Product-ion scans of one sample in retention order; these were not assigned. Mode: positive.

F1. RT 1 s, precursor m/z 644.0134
149.068|6
457.976|4
532.860|4
581.733|4
602.018|14
644.013|100

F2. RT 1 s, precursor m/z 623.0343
287.946|4
291.939|4
331.954|9
333.949|4
351.960|8
353.955|4
393.970|22
395.966|4
413.977|11
415.970|10
455.986|17
475.993|18
477.989|37
478.981|4
540.007|99
541.008|13
558.015|32
623.031|100

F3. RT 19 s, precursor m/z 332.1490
105.033|39
106.035|4
109.104|3
149.022|3
149.060|100
150.065|17
185.862|3
220.879|3
242.878|4
269.100|5
276.864|4
291.855|3
295.984|4
303.151|4
305.898|6
322.905|3

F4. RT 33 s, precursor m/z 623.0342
269.937|5
289.944|6
290.928|5
331.954|12
351.962|7
353.956|5
393.972|21
413.977|13
415.973|14
455.988|21
457.981|7
475.994|22
477.991|39
478.987|6
540.007|100
541.011|13
558.018|32
623.035|100

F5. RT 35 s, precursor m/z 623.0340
289.943|6
291.938|4
331.954|12
333.950|4
351.961|8
393.970|18
395.966|4
413.978|13
415.973|14
455.988|14
457.985|6
475.993|18
477.988|33
478.989|4
540.006|90
541.010|10
558.017|28
623.032|100

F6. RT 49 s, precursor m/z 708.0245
518.002|6
538.014|8
539.997|12
561.988|9
582.010|17
583.028|8
602.018|100
603.022|6
622.023|14
623.353|6
668.003|10
670.000|8
677.976|7
686.008|8
687.998|15
689.017|8
689.998|29
705.978|51

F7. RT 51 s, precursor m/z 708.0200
373.961|7
517.997|8
519.991|13
540.000|22
562.004|10
582.018|35
602.024|100
603.026|13
604.024|10
622.025|8
623.025|9
670.008|7
685.970|11
688.010|6
690.001|23
704.977|7
705.984|40
708.013|49

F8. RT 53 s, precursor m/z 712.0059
106.951|8
158.960|14
226.950|100
242.924|29
288.928|13
289.936|7
304.897|20
306.893|7
310.910|6
362.856|6
362.922|28
369.203|7
378.899|11
380.898|8
430.911|15
644.001|77
644.129|8
645.021|20

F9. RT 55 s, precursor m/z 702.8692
158.961|14
226.950|100
227.958|6
228.964|10
242.921|6
277.888|4
288.920|6
295.938|4
315.810|4
315.856|4
362.926|14
408.976|5
430.922|4
566.772|5
602.017|4
621.992|4
622.038|4
644.011|7

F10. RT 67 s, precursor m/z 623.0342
289.943|5
331.953|6
351.956|5
353.954|5
393.967|14
395.965|4
413.973|10
415.969|11
455.985|16
457.982|6
475.990|19
477.986|29
478.987|4
540.003|77
541.007|10
558.013|28
623.027|100

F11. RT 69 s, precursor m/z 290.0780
97.026|17
131.018|18
146.028|16
149.027|19
152.027|16
155.024|16
158.994|51
161.028|52
170.034|53
177.006|43
179.039|17
191.038|96
195.021|27
200.045|100
201.057|15
219.017|34
237.025|18
239.034|16

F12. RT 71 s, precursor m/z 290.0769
97.029|15
127.039|38
146.028|15
155.029|21
158.996|29
170.034|26
170.993|16
177.009|21
182.033|24
189.019|20
191.039|100
195.021|17
200.048|62
201.006|34
201.057|17
209.058|17
219.019|47
237.034|24

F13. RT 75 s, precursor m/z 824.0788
203.052|100
204.056|11
644.011|29
645.015|3

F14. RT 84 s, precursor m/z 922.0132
203.052|8
245.006|6
287.012|4
365.101|6
499.014|5
596.368|5
605.374|5
627.927|5
666.044|7
754.830|5
789.985|7
922.016|100

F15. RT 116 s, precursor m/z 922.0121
125.098|5
133.105|7
233.064|4
301.201|5
433.777|5
622.018|11
747.470|5
750.968|5
753.985|6
789.994|5
790.998|7
922.007|100

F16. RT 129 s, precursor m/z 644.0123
149.072|6
451.801|7
454.804|6
471.440|6
493.862|5
602.034|11
603.049|9
644.012|100

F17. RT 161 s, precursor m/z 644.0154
164.918|5
299.936|5
430.741|5
469.042|5
511.771|6
595.841|5
602.013|6
603.016|7
644.011|100

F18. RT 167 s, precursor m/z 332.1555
105.011|6
105.034|33
106.039|4
149.060|100
150.066|12
152.981|8
165.900|5
194.866|4
203.933|5
222.953|4
232.836|5
280.926|5
300.898|6

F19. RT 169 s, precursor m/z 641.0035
102.866|69
353.039|39
413.885|34
438.783|48
480.854|33
512.731|35
520.859|43
584.698|42
602.021|100

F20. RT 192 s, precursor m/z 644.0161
379.788|4
392.926|4
434.980|4
488.867|4
494.855|5
513.872|4
559.036|5
602.013|6
644.011|100

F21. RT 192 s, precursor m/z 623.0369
125.991|5
287.945|5
289.941|7
331.952|9
351.959|8
353.953|6
393.970|20
413.977|12
415.969|8
455.985|16
457.981|5
475.993|21
477.988|33
478.989|5
540.003|86
541.007|11
558.015|27
623.028|100

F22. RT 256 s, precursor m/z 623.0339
269.935|4
289.943|5
290.925|5
291.939|4
331.954|9
333.950|4
351.960|8
393.969|20
413.976|14
415.974|12
455.985|17
457.983|6
475.993|19
477.989|33
540.006|95
541.007|11
558.017|29
623.032|100

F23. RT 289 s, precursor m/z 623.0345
269.936|4
289.944|7
331.955|10
351.962|9
353.959|5
373.964|4
393.971|17
413.977|15
415.973|12
455.988|18
457.985|6
475.995|19
477.990|33
478.987|5
540.006|91
541.009|9
558.017|28
623.033|100

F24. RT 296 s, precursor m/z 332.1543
105.030|15
148.838|5
149.058|100
150.063|17
153.094|5
170.988|4
191.029|4
193.104|5
197.138|4
207.183|5
221.039|5
278.939|4
301.935|4
303.121|4
313.105|4
313.215|4

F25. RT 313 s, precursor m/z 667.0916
373.984|4
477.992|5
537.700|3
540.010|11
622.029|100
623.030|23

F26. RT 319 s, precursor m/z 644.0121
316.994|100
338.102|80
353.054|92
409.819|86
416.794|74
430.898|75
452.758|75
632.642|79

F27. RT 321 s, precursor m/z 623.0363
289.941|5
331.953|9
349.961|4
351.960|8
353.955|4
393.970|18
413.975|15
415.970|11
455.987|16
457.983|4
475.992|20
477.987|30
478.987|4
540.006|87
541.008|9
558.015|30
559.020|4
623.031|100

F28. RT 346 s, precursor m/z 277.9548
124.084|8
136.985|9
147.082|6
150.949|10
186.829|6
192.084|6
201.985|6
202.960|6
208.898|7
220.910|6
226.913|10
238.919|9
242.925|6
244.924|24
260.938|13
262.933|100
263.938|7
264.918|9

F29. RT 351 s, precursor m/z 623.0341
269.935|4
289.944|7
291.944|4
331.955|9
351.959|7
353.957|5
393.968|19
413.977|11
415.972|13
455.988|20
457.982|6
475.993|21
477.989|30
478.987|5
540.006|96
541.006|10
558.016|30
623.032|100

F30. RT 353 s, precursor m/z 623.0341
287.949|4
289.945|7
329.958|4
331.956|11
351.961|9
393.971|19
413.978|12
415.973|10
455.989|17
457.987|6
475.993|18
477.990|36
478.983|4
540.006|91
541.009|8
558.017|25
559.020|4
623.031|100

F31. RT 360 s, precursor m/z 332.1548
105.034|50
123.115|4
137.007|7
149.059|100
150.063|15
185.094|5
251.170|5
285.110|5
296.202|6
322.898|6
328.231|6

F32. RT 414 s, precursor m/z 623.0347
289.944|4
291.939|4
311.946|4
331.953|9
333.951|5
351.961|6
373.967|4
393.970|16
413.975|14
415.972|9
455.988|16
457.984|5
475.994|17
477.991|33
540.007|85
541.011|10
558.017|29
623.033|100

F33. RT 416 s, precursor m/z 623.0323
125.993|4
287.946|6
289.943|6
290.930|4
331.952|9
351.961|7
393.973|15
413.978|12
415.972|11
455.989|15
457.986|5
475.994|20
477.991|33
478.989|4
540.006|90
541.011|9
558.019|28
623.032|100

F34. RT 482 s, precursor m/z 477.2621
115.042|34
145.065|8
155.074|13
173.061|15
190.125|6
191.100|12
219.108|8
251.103|13
266.180|10
269.103|14
294.175|22
386.193|11
414.203|8
431.264|10
432.206|86
433.211|15
434.208|14
477.263|100

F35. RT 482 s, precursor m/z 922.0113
367.173|7
386.234|6
483.140|14
491.278|9
491.445|7
505.016|7
505.141|9
566.889|8
593.001|6
622.037|7
622.475|6
695.971|10
711.964|6
724.005|6
786.544|8
792.021|6
900.899|6
922.018|100

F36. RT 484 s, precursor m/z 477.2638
115.036|13
153.118|6
173.060|9
191.074|6
191.106|9
237.115|5
251.088|6
276.163|7
294.170|21
312.172|7
339.229|6
365.220|5
372.140|5
414.202|6
415.186|6
432.203|100
433.205|22
477.262|74

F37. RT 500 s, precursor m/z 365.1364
125.061|7
130.092|6
153.055|80
154.061|17
155.033|6
157.087|18
162.064|7
170.057|9
185.080|100
186.088|25
187.093|7
198.046|8
224.111|6
266.148|7
313.058|7
322.187|6
325.052|7
365.133|22

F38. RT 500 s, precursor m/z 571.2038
181.050|82
185.083|12
220.069|12
223.098|7
225.108|9
227.089|17
257.143|7
297.133|12
299.107|7
311.150|6
325.100|8
337.098|7
365.127|7
369.116|7
373.109|13
467.153|11
541.190|6
571.198|100

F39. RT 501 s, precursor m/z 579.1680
125.060|7
139.891|8
140.072|7
180.079|6
185.080|5
237.046|9
237.070|11
280.999|9
315.145|5
326.086|5
351.917|6
356.111|6
365.091|7
403.128|6
405.088|6
459.124|6
463.209|5
579.170|100

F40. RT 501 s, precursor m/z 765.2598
184.073|6
185.049|7
187.086|6
205.084|8
249.110|6
294.990|6
325.160|8
327.178|8
367.722|6
373.153|9
440.129|6
453.964|6
474.524|6
602.200|7
603.201|13
604.215|6
622.028|7
765.257|100

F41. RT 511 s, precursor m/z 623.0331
125.991|6
289.942|4
291.939|5
331.950|8
351.959|8
352.945|4
353.957|4
393.969|18
413.977|13
415.972|14
455.988|16
457.985|5
475.992|20
477.990|35
540.005|81
541.009|11
558.017|31
623.032|100

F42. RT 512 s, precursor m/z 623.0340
287.948|6
289.944|5
290.927|5
311.948|6
331.956|8
333.951|6
351.965|5
393.973|19
413.978|13
415.977|13
455.991|15
457.984|5
475.994|21
477.991|34
540.007|78
541.009|13
558.019|32
623.034|100

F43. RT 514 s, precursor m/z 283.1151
105.067|13
122.068|10
132.078|12
151.079|13
159.118|29
173.134|11
183.085|12
185.085|11
189.125|12
191.145|12
193.079|13
247.125|11
259.046|10
263.907|18
265.150|71
266.141|28
281.137|43
283.114|100

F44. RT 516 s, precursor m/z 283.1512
99.083|7
107.049|7
135.079|7
152.091|6
162.091|7
179.033|7
193.060|8
195.079|8
207.076|7
215.036|8
226.100|7
253.081|11
254.152|7
256.944|7
263.906|17
265.140|47
281.136|7
283.151|100

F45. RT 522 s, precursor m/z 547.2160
151.076|3
173.059|3
175.077|6
181.000|4
181.051|15
185.158|4
234.041|3
263.084|5
271.146|4
284.086|4
293.134|5
297.127|3
310.130|3
344.093|3
390.007|3
390.175|3
545.322|5
547.215|100

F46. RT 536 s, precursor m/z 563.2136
121.031|9
181.051|16
217.122|7
238.172|4
265.070|6
267.157|16
268.169|5
279.095|5
281.132|4
282.142|6
283.124|5
283.153|8
284.123|5
285.131|100
286.130|7
301.072|24
321.128|5
334.086|4

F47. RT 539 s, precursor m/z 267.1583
105.070|5
107.008|3
117.066|5
128.984|3
141.084|3
143.035|6
161.040|5
167.026|4
178.069|3
178.131|3
188.964|3
205.118|3
206.131|3
221.141|3
244.000|3
249.147|12
265.137|4
267.155|100

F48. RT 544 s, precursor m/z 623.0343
247.931|4
269.936|6
290.928|5
331.954|12
333.949|4
351.958|8
353.956|5
393.970|25
413.977|12
415.973|13
455.986|20
475.995|22
477.989|42
478.989|5
540.005|95
541.009|10
558.016|32
623.032|100

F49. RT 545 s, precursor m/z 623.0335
287.946|5
289.939|7
291.934|5
331.951|16
351.959|10
353.954|8
393.969|20
413.973|16
415.970|11
455.985|17
457.979|5
475.991|20
477.987|38
478.984|6
540.004|88
541.006|12
558.016|29
623.032|100

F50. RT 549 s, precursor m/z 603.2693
227.058|16
245.069|32
246.071|3
263.080|100
264.081|10
281.091|14
413.163|5
415.164|97
416.171|23
433.173|8

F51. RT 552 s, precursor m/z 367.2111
99.083|7
123.083|12
133.099|8
147.084|11
185.090|7
209.901|7
237.146|10
251.124|45
252.126|9
265.074|7
293.140|8
309.165|23
311.336|7
349.198|44
350.204|19
365.143|32
365.189|48
367.208|100

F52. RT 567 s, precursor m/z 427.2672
121.064|5
121.101|5
123.081|8
137.059|5
151.074|4
157.101|4
161.099|7
163.075|5
167.106|5
183.095|4
199.075|4
209.119|5
211.093|4
233.073|4
281.095|4
294.149|4
425.250|14
427.264|100

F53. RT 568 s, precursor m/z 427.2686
123.096|7
148.046|6
149.096|14
191.105|9
209.079|26
231.050|8
245.069|8
249.065|7
269.143|6
294.168|7
321.105|6
327.200|6
331.169|6
365.200|6
383.178|7
425.216|29
425.258|21
427.263|100

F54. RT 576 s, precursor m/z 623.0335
269.936|5
289.946|7
291.938|4
331.955|11
351.960|9
393.972|18
395.968|5
413.977|15
415.972|15
455.985|17
457.984|8
475.993|19
477.991|36
540.006|85
541.012|9
558.017|28
559.022|4
623.032|100

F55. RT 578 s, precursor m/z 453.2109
111.079|1
119.087|1
133.086|1
135.085|1
176.151|1
209.078|8
213.112|1
228.245|2
250.073|1
265.106|1
273.183|1
282.255|1
335.189|3
393.227|2
433.260|2
450.260|1
451.265|12
453.208|100

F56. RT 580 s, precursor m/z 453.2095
103.031|3
107.092|3
110.070|3
153.087|3
205.122|3
209.084|5
235.140|4
249.068|3
335.181|4
336.192|3
367.181|3
390.133|3
417.243|3
435.262|3
450.263|4
451.184|3
451.267|25
453.211|100

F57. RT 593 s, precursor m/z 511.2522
133.106|5
151.074|7
159.117|4
163.115|11
184.076|8
223.071|4
259.094|6
261.113|8
263.173|4
291.201|7
333.200|4
338.130|4
392.170|4
491.264|4
508.295|4
509.246|5
509.301|17
511.250|100

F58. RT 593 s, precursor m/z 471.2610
107.086|12
123.078|9
137.095|16
157.070|9
177.057|10
188.079|12
233.077|24
241.052|11
245.075|11
261.109|100
263.166|12
272.100|9
293.208|12
295.082|9
335.190|12
342.211|9
353.082|9
469.226|10

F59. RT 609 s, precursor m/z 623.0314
267.940|5
274.933|5
289.943|7
311.950|5
331.953|10
351.961|10
393.971|22
413.978|14
415.975|12
455.988|16
457.983|7
475.995|23
477.986|35
478.990|5
540.006|87
541.012|8
558.015|26
623.030|100

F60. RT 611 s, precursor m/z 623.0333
269.935|5
289.943|5
331.955|9
351.959|6
353.962|6
393.971|15
395.964|5
413.976|10
415.970|11
455.988|11
457.984|6
475.993|19
477.989|31
540.006|91
541.007|12
558.017|29
621.290|4
623.032|100

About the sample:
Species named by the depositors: Colostethus panamansis
Acquired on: maXis
Study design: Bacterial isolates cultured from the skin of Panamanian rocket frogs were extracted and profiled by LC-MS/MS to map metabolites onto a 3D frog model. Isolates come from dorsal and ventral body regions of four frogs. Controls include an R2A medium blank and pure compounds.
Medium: R2A broth
Setting: dorsal skin
Extract: ethyl acetate
Project: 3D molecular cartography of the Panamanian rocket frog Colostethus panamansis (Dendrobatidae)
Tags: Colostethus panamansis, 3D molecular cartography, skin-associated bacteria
